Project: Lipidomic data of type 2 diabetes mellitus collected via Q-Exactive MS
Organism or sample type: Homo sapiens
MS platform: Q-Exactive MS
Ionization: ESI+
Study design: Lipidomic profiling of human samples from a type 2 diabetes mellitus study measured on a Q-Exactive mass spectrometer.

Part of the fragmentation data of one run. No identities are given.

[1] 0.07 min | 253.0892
59.0612 100
108.9269 22
116.9682 44
126.9371 4
132.9628 9
150.9557 2
168.9840 16
195.0361 38

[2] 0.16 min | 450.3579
59.0612 49
60.0816 100
71.8995 5
92.0216 8
149.0234 14
150.0275 8
152.0214 6
178.0129 6

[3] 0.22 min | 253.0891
59.0612 100
108.9268 24
116.9682 40
126.9372 4
132.9627 5
150.9558 3
168.9837 16
195.0360 41

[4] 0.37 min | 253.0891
59.0612 100
108.9268 21
116.9682 44
126.9372 4
132.9632 6
150.9556 3
168.9839 15
195.0360 43

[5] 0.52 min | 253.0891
59.0612 100
108.9268 23
116.9682 47
126.9371 4
132.9630 6
168.9838 16
195.0361 41

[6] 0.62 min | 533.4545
92.0214 17
98.4622 4
102.2253 4
145.4451 4
319.7633 5
533.4524 100

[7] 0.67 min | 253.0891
59.0612 100
108.9268 25
116.9682 43
126.9371 4
132.9630 8
168.9838 18
195.0361 42

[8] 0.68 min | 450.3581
59.0612 56
60.0816 100
64.9684 5
149.0232 28
152.8518 6
184.9701 7
277.8344 6
307.3582 6
311.8773 7

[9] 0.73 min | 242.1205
92.0188 4
98.9758 14
106.0654 30
116.9860 3
196.0793 3
214.0885 3
217.0084 2
233.8014 2
242.1205 100

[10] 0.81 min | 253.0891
59.0612 100
108.9269 24
116.9682 45
126.9368 4
132.9628 6
168.9839 15
195.0361 41

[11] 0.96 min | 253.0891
59.0612 100
108.9268 24
116.9682 51
132.9629 9
168.9838 16
195.0361 41

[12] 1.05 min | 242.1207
92.0187 2
92.0234 3
98.9759 14
106.0656 32
116.9859 8
134.9959 2
181.0253 3
196.0773 3
214.0890 2
242.1202 100

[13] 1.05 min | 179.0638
67.0547 3
88.0225 4
91.0541 4
94.0656 3
96.0451 3
119.0495 5
138.9928 63
148.9895 4
179.0634 100

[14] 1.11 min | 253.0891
59.0612 100
92.0193 2
108.9268 31
116.9681 48
126.9371 5
132.9632 8
150.9555 4
168.9838 21
193.0027 2
195.0360 43

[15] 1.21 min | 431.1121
60.0814 4
63.0699 4
85.0654 5
87.0979 4
92.0181 6
92.0232 14
103.8667 4
105.0259 4
116.9683 100
134.9785 5
195.0360 78
203.0472 4
237.0828 73
398.9740 5

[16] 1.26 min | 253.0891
59.0612 100
108.9269 24
116.9682 46
126.9371 5
132.9631 9
150.9556 4
168.9840 14
195.0360 43

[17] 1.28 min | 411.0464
59.0613 25
72.0344 3
92.0209 14
98.0461 3
155.0096 5
217.0178 100
260.7578 3
271.0137 4

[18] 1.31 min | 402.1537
70.0531 11
83.0609 12
89.0604 4
105.0704 5
120.0815 4
173.0212 11
200.0680 5
212.0676 6
216.0629 4
229.0931 4
241.0944 14
257.0905 5
262.0839 4
359.1314 5
374.1027 6
374.1470 100
375.1502 6
402.1530 17

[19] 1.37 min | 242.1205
61.9779 2
92.0185 4
92.0236 6
98.9758 15
106.0654 40
116.9862 9
129.8457 2
196.0803 3
214.0891 2
242.1204 100

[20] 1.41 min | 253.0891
59.0612 100
108.9268 28
116.9682 46
132.9630 10
150.9558 3
168.9838 18
195.0360 43

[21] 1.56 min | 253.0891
58.0657 3
59.0612 100
80.9485 2
104.1074 9
108.9270 19
110.0710 2
116.9681 45
132.9630 3
140.1432 3
168.9842 12
193.0031 2
193.0853 2
195.0362 41

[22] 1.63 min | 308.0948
114.0664 22
116.9682 69
134.9786 3
152.9889 3
195.0360 100
196.0399 2
198.0315 4

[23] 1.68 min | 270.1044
58.0660 16
59.0738 6
76.0763 100
89.0601 3
103.0758 2
137.0457 12
138.0916 4
140.1435 4
210.0511 3
210.1851 4
211.1805 6

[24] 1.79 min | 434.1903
58.0660 6
59.0499 6
89.0602 7
101.0599 2
102.0916 2
103.0394 3
133.0856 3
136.0481 46
140.1431 4
300.2766 6
321.1306 100
322.1343 8
374.2431 3

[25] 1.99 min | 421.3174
57.0707 3
209.1283 4
292.2016 5
293.1851 5
302.1859 10
376.2590 100
377.2620 10
421.3167 21

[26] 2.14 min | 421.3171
57.0707 4
209.1283 4
292.2015 4
293.1850 4
302.1860 10
376.2592 100
377.2623 10
421.3170 19

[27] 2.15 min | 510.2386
83.0473 9
89.0578 9
117.0073 16
147.0173 6
165.0280 5
175.0122 20
181.0227 8
275.0674 5
321.0280 4
331.1299 49
369.1813 5
377.0911 16
387.1924 23
409.1169 8
433.1537 38
465.1796 100
466.1832 8
510.2384 25

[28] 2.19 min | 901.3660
73.0291 2
87.0446 4
89.0602 19
101.0965 3
103.0757 3
133.0858 6
145.1221 3
147.1016 2
177.1120 2
437.1931 29
438.1963 5
487.1620 100
488.1657 7

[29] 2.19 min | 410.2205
57.0707 17
59.0498 1
159.0320 1
160.0162 1
217.0178 21
242.1055 3
243.0890 5
252.0895 2
253.0738 1
273.1602 1
309.1362 1
326.1628 10
327.1440 3
336.1472 8
374.2447 1
392.2095 2
410.2205 100

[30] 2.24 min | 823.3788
59.0499 6
89.0602 9
133.0860 3
303.1186 2
409.1743 11
437.1932 100
438.1966 11

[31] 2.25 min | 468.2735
57.0706 2
59.0612 100
60.0816 7
83.0497 7
92.0194 7
92.0255 2
97.0054 7
101.0598 4
116.9680 5
117.0103 4
159.0202 5
195.0362 6
197.0573 4
333.1359 5
389.2023 2
410.2197 26
435.1588 4
468.2730 13

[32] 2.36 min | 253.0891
59.0612 100
108.9269 20
116.9682 45
132.9632 9
168.9838 14
180.1018 4
195.0362 41
195.1013 15
238.1350 6

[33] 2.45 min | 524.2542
57.0708 4
59.0499 4
59.0612 5
83.0497 10
117.0102 8
165.0310 10
175.0154 14
231.0779 4
275.0680 5
331.1300 35
339.0396 4
377.0909 10
387.1923 14
395.1013 20
433.1539 12
451.1642 100
452.1681 8
469.1219 4

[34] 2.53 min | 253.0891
59.0612 100
95.0859 4
108.9269 22
116.9682 48
126.9372 4
132.9633 6
133.0649 5
134.0683 4
150.9556 4
168.9838 13
195.0362 38
197.1176 4
210.1205 4

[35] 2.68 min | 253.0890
59.0612 100
108.9268 20
116.9681 44
126.9371 4
132.9629 6
168.9839 14
195.0361 44

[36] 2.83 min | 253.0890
59.0612 100
108.9269 22
116.9682 46
126.9370 2
132.9633 7
168.9840 14
195.0360 44

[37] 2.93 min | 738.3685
59.0499 2
60.0816 3
86.0970 15
89.0603 4
104.1076 2
125.0000 8
184.0733 100
544.3400 23
545.3433 3

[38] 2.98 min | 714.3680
59.0499 3
60.0816 3
86.0970 14
89.0602 4
104.1075 2
124.9999 7
184.0732 100
185.0768 2
520.3397 24
521.3435 3

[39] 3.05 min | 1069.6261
86.0970 15
104.1074 5
124.9999 8
184.0732 100
544.3397 33
545.3435 3

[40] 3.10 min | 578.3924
60.0814 2
86.0969 14
92.0195 4
104.1072 4
125.0002 7
184.0732 100
520.3400 26

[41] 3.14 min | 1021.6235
86.0970 13
104.1074 5
124.9999 7
184.0732 100
520.3398 32
521.3424 3

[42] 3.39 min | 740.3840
60.0816 3
86.0970 14
124.9998 8
184.0733 100
185.0772 2
546.3557 23
547.3590 3

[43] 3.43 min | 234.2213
79.8696 1
90.9771 1
92.0237 2
93.0169 1
108.9268 3
116.9682 1
121.0887 7
128.9676 1
130.9837 1
132.9629 2
140.0706 1
156.9989 11
175.0099 1
179.0694 1
193.0204 13
220.1244 5
234.2213 100

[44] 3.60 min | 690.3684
60.0816 3
86.0970 12
124.9999 6
184.0732 100
496.3397 25
497.3425 2

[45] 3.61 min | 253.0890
59.0612 100
92.0185 2
92.0238 4
95.0858 5
108.9269 30
116.9683 50
126.9371 2
132.9630 6
150.9552 5
168.9837 16
195.0360 48

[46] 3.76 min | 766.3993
86.0970 14
104.1074 5
124.9999 7
184.0732 100
572.3707 24
573.3735 2

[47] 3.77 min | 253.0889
59.0612 100
69.0705 2
71.0860 2
92.0216 6
95.0860 6
108.9269 35
109.1015 3
116.9681 49
126.9373 8
132.9627 13
150.9557 4
168.9839 26
193.0036 3
195.0360 42
197.1179 2
211.0314 3

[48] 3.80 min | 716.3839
60.0816 2
86.0969 14
104.1073 2
124.9998 7
184.0731 100
522.3550 25
523.3593 2

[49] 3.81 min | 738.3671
59.0500 7
67.0552 3
73.0287 4
81.0706 4
86.0969 40
89.0604 5
95.0859 5
104.1070 5
133.0874 4
146.9818 94
224.2753 4
339.2892 29
389.7944 4
485.2648 43
485.3350 5
544.3367 100
545.3429 8
672.2749 4

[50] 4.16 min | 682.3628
57.0707 17
83.0498 13
92.0200 6
92.0251 2
147.1167 15
169.0761 2
239.0467 8
337.0230 47
393.0854 25
469.1191 8
525.1805 38
526.1805 3
581.2424 74
582.2445 7
637.2214 2
637.3043 86
638.3081 10
682.3624 100

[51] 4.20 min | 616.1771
61.9074 2
89.0603 2
497.1465 1
498.1504 35
499.1520 3
557.0752 1
557.0999 1
557.1633 52
558.1674 6
616.1764 100

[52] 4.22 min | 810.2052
156.1382 4
174.1493 2
498.1499 12
557.1631 38
558.1660 5
615.1713 3
616.1764 100
617.1785 14
810.2066 4

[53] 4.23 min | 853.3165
98.0969 2
156.1381 2
217.0179 100
498.1481 3
557.1628 11
558.1665 5
614.1608 5
616.1766 22
617.1788 18
659.2870 32
660.2891 4

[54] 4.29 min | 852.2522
92.0185 2
92.0245 3
498.1512 15
557.1638 41
558.1630 6
616.0726 2
616.1762 100
617.1801 12
852.2469 5

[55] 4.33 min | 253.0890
59.0612 100
95.0860 2
108.9268 34
116.9682 55
126.9373 4
132.9630 10
150.9556 2
168.9840 20
195.0360 45

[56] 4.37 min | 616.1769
61.9075 2
89.0604 1
498.1502 30
499.1539 3
543.1482 2
557.1633 50
558.1655 6
616.1764 100

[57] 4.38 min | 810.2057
498.1502 11
557.1632 40
558.1665 5
616.1764 100
617.1790 15
810.2066 5

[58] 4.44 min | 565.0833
89.0603 11
92.0190 2
116.9683 56
118.9839 5
133.0858 5
184.8562 3
195.0361 100
196.0397 2
268.9501 6
310.9978 5
329.0073 9
353.0431 3
371.0542 67
372.0579 3
547.3289 3

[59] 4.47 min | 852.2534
92.0202 8
498.1484 14
557.1631 39
558.1639 5
616.1765 100
617.1810 11
852.2478 7

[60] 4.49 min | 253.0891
59.0612 100
92.0216 4
108.9268 29
116.9682 44
126.9375 6
132.9629 8
150.9558 4
168.9840 16
193.0025 4
195.0361 45
211.0305 2
